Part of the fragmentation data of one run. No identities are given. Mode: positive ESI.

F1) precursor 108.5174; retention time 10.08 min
77.996 9
86.007 12
87.004 100
95.011 15
96.010 86
99.010 3
99.949 5
104.017 2
105.014 6

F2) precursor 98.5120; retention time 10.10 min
86.007 4
87.004 91
88.006 5
95.008 2
96.009 100
97.010 14

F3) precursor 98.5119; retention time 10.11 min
77.998 4
86.006 7
87.004 100
87.101 2
88.004 7
90.948 7
95.013 4
96.009 86
97.010 15

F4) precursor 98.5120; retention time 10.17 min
77.999 8
86.006 2
87.004 100
90.946 8
95.011 4
96.009 100
97.008 2

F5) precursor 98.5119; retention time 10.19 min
77.998 7
86.008 5
87.004 100
90.947 3
95.012 6
96.009 92
97.010 6

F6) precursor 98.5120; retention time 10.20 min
77.998 5
86.006 3
87.004 93
88.008 3
89.962 3
90.947 2
95.011 4
96.009 100
97.009 2

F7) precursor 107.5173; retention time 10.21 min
76.997 8
82.993 6
85.983 11
86.006 100
87.004 56
88.933 7
88.955 12
89.968 6
90.901 5
90.949 12
94.015 9
95.011 89
95.993 10
96.009 69
98.018 8
99.947 6
100.950 7
104.016 17
105.015 17

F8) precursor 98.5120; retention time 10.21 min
77.999 5
86.005 3
87.004 100
90.949 5
95.013 5
96.009 90
97.009 3

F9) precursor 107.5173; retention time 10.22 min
77.001 20
77.997 9
86.006 100
87.004 69
88.951 7
90.945 7
95.011 56
96.009 49
97.960 7
98.936 8
99.949 6

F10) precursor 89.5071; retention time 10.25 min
77.998 5
86.006 4
87.004 100

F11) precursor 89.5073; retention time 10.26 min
78.000 6
86.006 6
87.004 100

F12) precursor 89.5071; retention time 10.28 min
77.999 6
86.006 6
87.004 100

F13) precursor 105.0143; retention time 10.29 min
77.040 39
79.052 100
89.932 23
95.047 43

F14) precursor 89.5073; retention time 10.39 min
77.999 5
86.007 5
87.004 100

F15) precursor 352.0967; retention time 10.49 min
95.087 15
98.094 13
100.953 16
124.078 9
143.978 12
151.952 10
167.987 11
169.007 13
173.981 13
177.972 13
183.914 11
187.013 15
195.023 21
197.883 11
201.031 10
203.854 10
209.058 11
212.951 10
214.015 11
214.998 13
240.026 12
241.927 9
281.057 10
282.032 16
285.064 21
285.091 13
289.886 17
291.038 10
300.890 11
303.124 21
305.860 11
309.067 11
318.051 11
328.358 17
329.084 100
330.072 12

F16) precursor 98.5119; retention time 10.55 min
77.998 6
87.005 95
87.053 7
90.947 6
96.010 100

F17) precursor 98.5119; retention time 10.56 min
78.000 8
86.009 7
87.003 82
88.003 5
89.939 14
90.947 12
95.011 8
96.008 100
97.011 8

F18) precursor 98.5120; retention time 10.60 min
77.996 21
80.972 9
87.004 100
88.952 11
94.996 14
96.008 89

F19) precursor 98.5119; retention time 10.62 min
77.997 11
87.004 100
87.965 4
90.952 5
94.862 8
95.013 7
96.010 57

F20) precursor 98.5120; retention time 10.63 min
76.998 6
86.004 10
87.005 100
88.008 5
96.009 56
97.010 17

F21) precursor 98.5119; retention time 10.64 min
86.008 8
86.923 9
87.003 74
87.110 10
90.948 5
96.009 100
97.011 6

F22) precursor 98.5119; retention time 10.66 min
87.004 72
88.026 8
90.934 6
96.010 100
97.007 8

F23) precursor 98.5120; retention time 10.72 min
78.002 7
80.975 6
81.930 3
86.964 3
87.004 100
87.062 8
87.103 6
88.948 4
96.009 63
97.008 9

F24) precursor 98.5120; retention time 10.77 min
85.997 6
87.005 54
96.010 100

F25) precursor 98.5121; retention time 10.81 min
87.002 100
90.948 18
96.008 86

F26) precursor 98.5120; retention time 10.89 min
77.999 9
87.004 60
96.011 100
96.107 4

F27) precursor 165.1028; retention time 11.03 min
74.953 7
82.065 11
83.928 7
84.959 26
97.076 9
120.070 10
120.984 12
122.082 8
122.102 9
123.097 8
124.081 6
125.070 6
125.093 10
126.046 11
132.103 7
137.062 10
137.110 19
143.965 8
143.993 8
147.096 9
149.119 8
154.960 9
156.947 7
161.059 9
162.001 8
163.056 9
165.106 100

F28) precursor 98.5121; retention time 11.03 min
77.996 10
87.004 100
96.009 51

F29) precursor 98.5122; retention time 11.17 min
82.996 7
87.004 76
95.511 13
96.008 100
98.511 31

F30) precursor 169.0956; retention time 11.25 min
107.073 7
109.066 11
110.081 8
111.042 9
111.057 10
122.085 10
123.049 7
123.081 9
124.072 7
126.077 9
127.078 10
127.989 8
130.003 13
133.077 12
134.096 11
144.949 10
149.938 9
151.089 13
164.037 10
169.100 100

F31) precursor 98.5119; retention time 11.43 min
78.973 8
79.036 4
86.007 8
87.004 100
87.067 5
88.012 6
96.009 50
97.010 9

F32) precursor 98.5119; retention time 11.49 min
77.999 17
86.006 4
87.004 100
88.987 4
90.946 11
96.010 43
97.001 8

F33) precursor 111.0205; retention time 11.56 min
87.003 100
88.005 5
90.948 3
96.009 64
97.010 86
98.005 6
99.010 5
99.948 3
100.009 6
106.016 34
107.011 6

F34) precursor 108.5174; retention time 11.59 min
86.005 20
86.988 11
87.004 52
96.010 100
98.016 14
105.019 11

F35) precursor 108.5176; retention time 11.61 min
80.050 11
87.003 30
88.004 12
95.011 39
96.010 100
99.013 12
106.012 12

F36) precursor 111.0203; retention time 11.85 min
87.003 4
88.004 36
88.998 5
90.001 2
97.010 100
101.949 5
106.015 33
107.014 12
108.916 2
109.018 9

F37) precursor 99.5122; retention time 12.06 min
78.997 14
87.005 10
88.005 89
88.035 6
97.010 100

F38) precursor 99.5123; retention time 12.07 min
78.998 12
83.996 8
88.005 30
88.999 6
92.945 7
93.958 6
97.009 100
98.008 9

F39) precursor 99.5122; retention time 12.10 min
79.999 9
88.003 22
88.996 6
90.948 3
92.107 7
92.950 9
97.010 100
97.036 5

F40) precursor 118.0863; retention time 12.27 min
76.934 4
86.939 7
91.036 8
94.944 17
118.085 100

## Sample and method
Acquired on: maXis 4G
Run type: blank
Data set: AMG Bloom Attack
Accession: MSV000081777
